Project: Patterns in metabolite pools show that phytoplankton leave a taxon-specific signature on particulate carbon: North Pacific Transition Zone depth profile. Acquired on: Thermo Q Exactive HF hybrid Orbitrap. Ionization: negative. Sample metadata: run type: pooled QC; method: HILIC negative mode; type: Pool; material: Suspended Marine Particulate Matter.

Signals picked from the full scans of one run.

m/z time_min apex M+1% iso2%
339.905 9.35 4.8e5 - -
61.001 9.41 1.2e6 - -
348.870 9.44 6.5e5 - -
123.901 9.45 1.7e6 - -
346.872 9.45 7.3e5 - -
125.899 9.45 6.3e5 - -
60.983 9.47 1.2e6 - -
107.035 9.47 5.4e5 - -
60.008 9.48 2.1e6 - -
178.815 9.50 5.7e5 - -
78.918 9.53 2.0e6 - -
116.934 9.53 4.3e5 - -
171.831 9.54 6.9e5 - -
167.836 9.59 1.0e6 - -
215.033 9.59 5.9e5 - -
169.833 9.60 1.3e6 - -
244.083 9.62 5.3e5 17 -
94.980 9.69 1.1e6 - -
61.001 9.69 7.4e5 - -
132.867 9.72 3.5e6 - -
94.924 9.77 7.9e5 - -
152.995 9.81 1.3e6 - -
246.058 9.83 2.8e6 9 39
106.040 9.86 1.8e6 - -
60.983 9.87 4.7e5 - -
136.862 9.89 1.1e6 - -
94.924 9.89 7.4e5 - -
196.065 9.90 8.1e5 - -
112.985 9.92 4.9e5 - -
134.864 9.95 2.6e6 - -
94.924 9.95 6.9e5 - -
155.001 10.01 2.4e6 - -
244.083 10.07 1.1e6 12 -
94.924 10.13 5.2e5 - -
112.985 10.32 7.1e5 - -
61.987 10.34 1.3e6 - -
94.924 10.34 4.5e5 - -
94.924 10.41 4.6e5 - -
106.040 10.60 1.2e6 - -
61.987 10.61 1.4e6 - -
162.838 10.66 8.0e5 - -
160.841 10.66 7.9e5 - -
197.808 10.66 5.7e5 - -
354.987 10.81 5.7e5 - -
87.972 10.83 2.7e6 - -
89.969 10.83 1.9e6 - -
123.948 10.83 8.2e5 - -
462.991 10.83 7.1e5 41 78
303.980 10.83 7.0e5 - -
328.485 10.83 6.8e5 - -
460.993 10.83 4.6e5 - -
108.919 10.84 5.1e5 - -
70.945 10.86 1.4e7 - -
72.942 10.86 1.1e7 - -
74.939 10.86 2.3e6 - -
329.484 10.86 7.9e5 - -
330.482 10.86 6.6e5 - -
106.922 10.86 5.2e5 - -
140.975 10.88 3.6e6 - -
195.976 10.88 3.5e6 - -
142.972 10.88 3.5e6 - -
193.979 10.88 2.7e6 - -
197.973 10.88 1.8e6 - -
144.969 10.88 1.2e6 - -
301.983 10.88 8.7e5 - -
125.945 10.88 8.6e5 - -
248.980 10.88 6.8e5 - -
356.984 10.88 6.6e5 - -
250.977 10.88 6.0e5 - -
246.983 10.88 5.3e5 - -
355.985 10.88 5.3e5 - -
96.969 10.94 6.7e7 1 38
92.927 10.94 1.9e6 - -
94.924 10.94 1.6e6 - -
146.866 10.94 1.0e6 - -
144.869 10.94 9.8e5 - -
248.055 10.94 4.3e5 - -
132.867 10.95 3.2e6 - -
134.864 10.95 2.3e6 - -
80.916 10.95 1.4e6 - -
208.935 10.95 1.2e6 - -
78.918 10.95 1.2e6 - -
136.862 10.95 8.3e5 - -
215.033 10.95 6.3e5 - -
210.932 10.95 5.1e5 - -
135.029 10.95 5.1e5 - -
130.956 10.95 4.6e5 - -
94.980 10.98 1.9e6 - -
98.973 10.98 4.6e5 - -
90.970 11.00 6.7e5 - -
60.869 11.03 4.6e5 - -
60.870 11.06 5.7e5 - -
283.265 11.06 4.3e5 23 -
123.901 11.07 1.4e6 - -
61.017 11.09 4.9e5 - -
60.983 11.11 8.9e5 - -
167.836 11.12 7.1e5 - -
124.006 11.15 3.8e6 4 5
106.040 11.15 3.2e6 - -
107.035 11.15 1.1e6 - -
132.056 11.15 5.2e5 - -
145.051 11.15 4.6e5 - -
131.036 11.15 4.4e5 - -
171.831 11.19 4.7e5 - -
60.983 11.20 8.4e5 - -
166.054 11.33 2.1e6 - -
61.017 11.34 6.2e5 - -
61.002 11.34 5.1e5 - -
60.983 11.36 9.2e5 - -
60.967 11.36 5.4e5 - -
103.039 11.37 5.1e5 - -
106.040 11.40 1.8e6 - -
248.974 11.42 9.5e6 - -
169.833 11.42 9.0e5 - -
145.061 11.54 4.7e5 - -
61.115 11.57 7.5e5 - -
389.127 11.64 1.4e6 - -
60.983 11.64 9.6e5 - -
60.967 11.64 5.9e5 - -
391.123 11.64 5.1e5 - -
353.150 11.65 1.8e6 - -
165.019 11.71 5.0e5 - -
123.901 11.73 1.8e6 - -
60.983 11.75 9.3e5 - -
106.040 11.87 4.3e6 - -
107.035 11.87 1.6e6 - -
109.040 11.87 9.2e5 - -
132.056 11.87 8.1e5 - -
145.051 11.87 6.5e5 - -
83.024 11.87 5.1e5 - -
91.029 11.87 5.0e5 - -
60.983 11.90 1.1e6 - -
60.870 11.96 7.8e5 - -
60.967 11.96 6.0e5 - -
165.019 11.98 9.2e5 - -
61.017 11.98 7.0e5 - -
351.042 11.99 1.1e6 13 -
121.029 11.99 5.0e5 - -
60.983 12.04 7.9e5 - -
83.024 12.11 6.5e5 - -
145.051 12.11 5.9e5 - -
169.833 12.11 5.4e5 - -
61.002 12.12 7.6e5 - -
348.870 12.14 6.6e5 - -
61.017 12.21 6.3e5 - -
60.870 12.21 5.3e5 - -
125.899 12.24 8.6e5 - -
123.901 12.32 2.0e6 - -
102.055 12.34 5.3e5 - -
146.045 12.35 3.6e6 7 -
60.983 12.40 9.6e5 - -
60.870 12.44 5.6e5 - -
317.055 12.47 7.5e5 - -
389.127 12.51 8.4e5 - -
353.150 12.52 1.8e6 - -
132.029 12.57 1.0e6 - -
60.967 12.57 7.6e5 - -
60.870 12.57 4.8e5 - -
107.035 12.63 7.2e5 - -
132.056 12.63 5.0e5 - -
60.983 12.69 9.3e5 - -
123.901 12.71 1.8e6 - -
60.983 12.77 1.1e6 - -
106.040 12.78 2.3e6 - -
61.002 12.78 4.8e5 - -
60.870 12.83 7.0e5 - -
123.901 12.84 1.9e6 - -
60.983 12.84 9.9e5 - -
169.833 12.88 4.4e5 - -
60.983 12.94 8.2e5 - -
60.983 13.03 1.0e6 - -
123.901 13.08 1.9e6 - -
346.872 13.09 8.6e5 - -
121.044 13.11 3.6e6 5 -
107.035 13.12 7.9e5 - -
83.024 13.12 7.2e5 - -
117.018 13.12 5.9e5 - -
60.983 13.15 1.0e6 - -
171.016 13.21 4.2e5 - -
61.002 13.31 5.9e5 - -
60.967 13.32 1.0e6 - -
61.017 13.32 7.8e5 - -
60.870 13.43 7.4e5 - -
60.008 13.45 2.0e6 - -
60.983 13.45 1.2e6 - -
123.901 13.46 1.9e6 - -
60.967 13.46 9.2e5 - -
61.017 13.48 5.0e5 - -
107.035 13.57 7.3e5 - -
112.985 13.62 4.6e5 - -
60.008 13.65 2.0e6 - -
60.983 13.65 1.0e6 - -
255.233 13.65 4.9e5 - -
61.002 13.66 5.6e5 - -
214.833 13.69 5.0e5 - -
106.040 13.71 3.6e6 - -
107.035 13.71 1.1e6 - -
109.040 13.71 8.8e5 - -
132.056 13.71 8.3e5 - -
83.024 13.71 7.6e5 - -
115.076 13.71 6.2e5 - -
91.029 13.71 4.9e5 - -
145.051 13.71 4.6e5 - -
103.998 13.75 9.4e5 - -
60.983 13.77 1.1e6 - -
133.013 13.78 3.3e6 5 -
60.967 13.78 1.2e6 - -
61.003 13.78 5.1e5 - -
61.017 13.80 7.7e5 - -
165.019 13.80 5.4e5 - -
60.870 13.82 6.8e5 - -
123.901 13.86 1.7e6 - -
106.040 13.95 2.8e6 - -
145.051 13.95 5.5e5 - -
132.056 13.95 5.3e5 - -
61.017 14.03 4.7e5 - -
83.024 14.06 7.1e5 - -
60.983 14.08 1.2e6 - -
60.870 14.08 7.8e5 - -
123.901 14.12 1.9e6 - -
60.870 14.12 7.5e5 - -
106.040 14.16 2.1e6 6 -
107.035 14.16 7.6e5 - -
132.056 14.16 5.3e5 - -
109.040 14.16 5.3e5 - -
156.943 14.17 4.9e5 - -
61.002 14.20 6.0e5 - -
60.983 14.25 1.2e6 - -
90.970 14.32 1.1e6 - -
145.051 14.39 5.0e5 - -
60.983 14.40 1.1e6 - -
60.967 14.43 1.2e6 - -
61.017 14.46 9.4e5 - -
98.966 14.49 4.0e6 - -
61.017 14.49 7.8e5 - -
96.959 14.54 1.1e6 - -
149.008 14.56 1.8e6 - -
171.991 14.57 1.9e6 - -
61.002 14.59 9.2e5 - -
337.907 14.60 1.0e6 - -
114.935 14.62 1.0e6 - -
97.958 14.63 9.9e6 - -
96.908 14.65 1.3e6 - -
95.951 14.65 6.0e5 - -
96.714 14.66 1.2e6 - -
407.890 14.66 7.4e5 - -
620.851 14.66 6.8e5 - -
84.008 14.66 6.7e5 - -
140.977 14.66 5.5e5 - -
227.555 14.66 5.2e5 - -
96.959 14.68 1.3e9 0 5
194.927 14.68 2.2e8 0 10
292.896 14.68 5.1e6 - -
176.916 14.68 2.6e6 - -
390.863 14.68 1.2e6 - -
330.843 14.68 7.6e5 - -
100.959 14.68 6.3e5 - -
198.919 14.68 5.9e5 - -
735.847 14.68 4.5e5 - -
97.958 14.70 1.1e7 - -
79.956 14.70 4.8e6 - -
195.927 14.70 3.7e6 - -
505.857 14.70 1.1e6 - -
96.714 14.71 1.3e6 - -
60.983 14.71 1.0e6 - -
95.983 14.71 4.8e5 - -
96.941 14.73 1.7e6 - -
60.983 14.73 1.4e6 - -
294.891 14.73 6.9e5 - -
97.009 14.74 9.2e5 - -
103.039 14.76 5.8e5 - -
314.878 14.76 5.3e5 - -
97.205 14.79 1.4e6 - -
96.714 14.79 1.3e6 - -
60.870 14.79 8.2e5 - -
97.030 14.79 5.1e5 - -
216.909 14.83 1.7e6 - -
98.966 14.85 3.1e6 - -
106.040 14.88 3.4e6 - -
107.035 14.88 1.7e6 - -
227.553 14.88 4.5e5 - -
96.968 14.90 7.5e6 - -
61.995 15.01 1.1e7 - -
106.040 15.01 2.3e6 - -
60.983 15.01 1.3e6 - -
83.024 15.01 7.6e5 - -
96.714 15.05 6.7e5 - -
61.115 15.07 9.5e5 - -
60.870 15.07 9.0e5 - -
116.934 15.12 5.2e5 - -
60.992 15.13 7.5e8 - -
145.051 15.16 5.8e5 - -
60.870 15.18 8.7e5 - -
339.905 15.20 4.3e5 - -
60.008 15.23 2.7e6 - -
88.987 15.28 1.6e6 - -
61.001 15.31 8.9e5 - -
60.870 15.32 8.6e5 - -
60.983 15.37 1.2e6 - -
107.035 15.50 7.7e5 - -
109.040 15.50 5.9e5 - -
60.870 15.53 7.4e5 - -
60.870 15.65 7.4e5 - -
60.983 15.70 1.2e6 - -
106.040 15.72 2.2e6 - -
83.024 15.73 7.5e5 - -
61.001 15.75 9.3e5 - -
98.955 15.83 2.6e6 - -
60.967 15.83 8.0e5 - -
61.017 15.83 6.2e5 - -
336.859 15.83 4.4e5 - -
60.983 15.86 1.2e6 - -
60.008 15.89 2.5e6 - -
106.040 15.92 1.6e6 - -
60.870 15.95 7.2e5 - -
61.003 16.00 4.4e5 - -
60.967 16.09 9.0e5 - -
60.870 16.09 8.4e5 - -
60.983 16.11 1.2e6 - -
61.002 16.15 7.6e5 - -
114.935 16.20 9.0e5 - -
60.870 16.21 6.8e5 - -
114.935 16.31 9.3e5 - -
106.040 16.32 2.8e6 - -
107.035 16.32 1.3e6 - -
83.024 16.32 8.8e5 - -
109.040 16.32 8.0e5 - -
145.051 16.32 4.8e5 - -
68.013 16.32 4.2e5 - -
60.983 16.35 1.1e6 - -
60.870 16.37 8.2e5 - -
61.002 16.42 4.3e5 - -
116.928 16.56 1.2e6 - -
98.966 16.57 1.6e6 - -
118.941 16.57 8.3e5 - -
107.035 16.57 6.3e5 - -
114.935 16.60 9.0e5 - -
98.966 16.62 1.2e6 - -
80.964 16.64 1.2e6 - -
60.983 16.67 1.0e6 - -
61.996 16.70 1.1e6 - -
60.870 16.70 7.9e5 - -
60.983 16.71 1.1e6 - -
114.935 16.74 8.7e5 - -
106.040 16.76 3.7e6 5 -
107.035 16.76 1.4e6 - -
116.928 16.76 1.4e6 - -
109.040 16.76 9.0e5 - -
145.051 16.76 4.8e5 - -
61.017 16.78 5.1e5 - -
115.076 16.81 6.6e5 - -
90.970 16.84 8.9e5 - -
60.983 16.85 1.1e6 - -
96.969 16.88 2.8e6 - -
98.966 16.88 9.1e5 - -
61.001 16.90 1.2e6 - -
60.983 16.92 1.0e6 - -
212.075 16.93 1.2e7 - -
116.928 16.93 1.4e6 - -
92.024 16.93 5.2e5 - -
60.870 16.95 8.8e5 - -
106.040 16.96 4.3e6 4 -
83.024 16.96 1.7e6 - -
109.040 16.96 1.7e6 - -
107.035 16.96 1.4e6 - -
145.051 16.96 7.4e5 - -
91.029 16.96 7.2e5 - -
68.013 16.96 6.1e5 - -
82.029 16.96 5.6e5 - -
136.051 16.96 4.7e5 - -
148.051 16.96 4.3e5 - -
98.966 16.98 9.4e5 - -
98.966 17.03 1.0e6 - -
114.935 17.04 9.2e5 - -
106.040 17.13 4.4e6 6 -
83.024 17.13 1.6e6 - -
107.035 17.13 1.5e6 - -
213.078 17.13 1.3e6 - -
91.029 17.13 7.8e5 - -
68.013 17.13 7.2e5 - -
148.051 17.13 6.9e5 - -
145.051 17.13 6.7e5 - -
92.024 17.13 6.5e5 - -
136.051 17.13 6.0e5 - -
65.013 17.13 5.4e5 - -
82.029 17.13 5.1e5 - -
122.035 17.13 4.6e5 - -
61.001 17.15 6.7e5 - -
60.870 17.21 6.2e5 - -
98.966 17.23 6.5e5 - -
166.054 17.31 1.3e6 8 -
60.967 17.31 1.0e6 - -
60.870 17.32 7.6e5 - -
61.017 17.35 6.6e5 - -
106.040 17.43 5.3e6 - -
107.035 17.43 2.4e6 - -
132.056 17.43 1.2e6 - -
145.051 17.43 9.9e5 - -
91.029 17.43 7.3e5 - -
148.051 17.43 5.4e5 - -
